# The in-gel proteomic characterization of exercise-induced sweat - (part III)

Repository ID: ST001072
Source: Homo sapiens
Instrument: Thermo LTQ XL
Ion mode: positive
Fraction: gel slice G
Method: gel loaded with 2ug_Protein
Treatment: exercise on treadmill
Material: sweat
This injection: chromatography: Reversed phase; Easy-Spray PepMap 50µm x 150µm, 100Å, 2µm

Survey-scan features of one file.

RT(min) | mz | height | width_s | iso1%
10.51 | 713.902 | 3.4e4 | 261 | -
10.51 | 1008.818 | 2.5e4 | 200 | -
10.51 | 715.896 | 2.4e4 | 246 | -
10.51 | 1464.790 | 2.3e4 | 116 | -
10.51 | 952.832 | 2.2e4 | 124 | -
10.51 | 969.826 | 2.2e4 | 284 | -
10.51 | 731.912 | 1.8e4 | 231 | -
10.51 | 620.899 | 1.7e4 | 231 | -
10.51 | 1584.726 | 1.7e4 | 116 | -
10.51 | 986.830 | 1.7e4 | 192 | -
10.51 | 1155.890 | 1.6e4 | 177 | -
10.51 | 857.832 | 1.4e4 | 176 | -
10.51 | 1269.881 | 1.3e4 | 108 | -
10.51 | 1024.872 | 1.3e4 | 130 | -
10.51 | 1912.670 | 1.1e4 | 54 | -
10.51 | 1077.938 | 1.1e4 | 162 | -
10.51 | 373.080 | 8.6e3 | 61 | -
10.64 | 600.893 | 4.0e4 | 246 | -
10.64 | 1044.815 | 4.0e4 | 192 | -
10.64 | 1180.792 | 3.4e4 | 116 | -
10.64 | 350.946 | 3.2e4 | 254 | -
10.64 | 602.889 | 3.0e4 | 223 | -
10.64 | 1098.852 | 2.8e4 | 216 | -
10.64 | 852.835 | 2.7e4 | 254 | -
10.64 | 1373.758 | 2.6e4 | 147 | -
10.64 | 1159.823 | 2.1e4 | 223 | -
10.64 | 1288.847 | 2.0e4 | 116 | -
10.64 | 868.909 | 1.9e4 | 200 | -
10.64 | 1563.757 | 1.6e4 | 169 | -
10.64 | 1452.741 | 1.5e4 | 123 | -
10.64 | 943.881 | 1.4e4 | 246 | -
10.64 | 1105.797 | 1.3e4 | 55 | 70
10.64 | 778.823 | 1.3e4 | 200 | -
10.64 | 1447.792 | 1.3e4 | 70 | -
10.64 | 1084.785 | 1.2e4 | 124 | -
10.64 | 1793.709 | 1.2e4 | 62 | -
10.64 | 1202.778 | 8.4e3 | 54 | -
10.77 | 1541.775 | 3.4e4 | 139 | -
10.77 | 1157.826 | 3.1e4 | 177 | -
10.77 | 734.892 | 2.8e4 | 254 | -
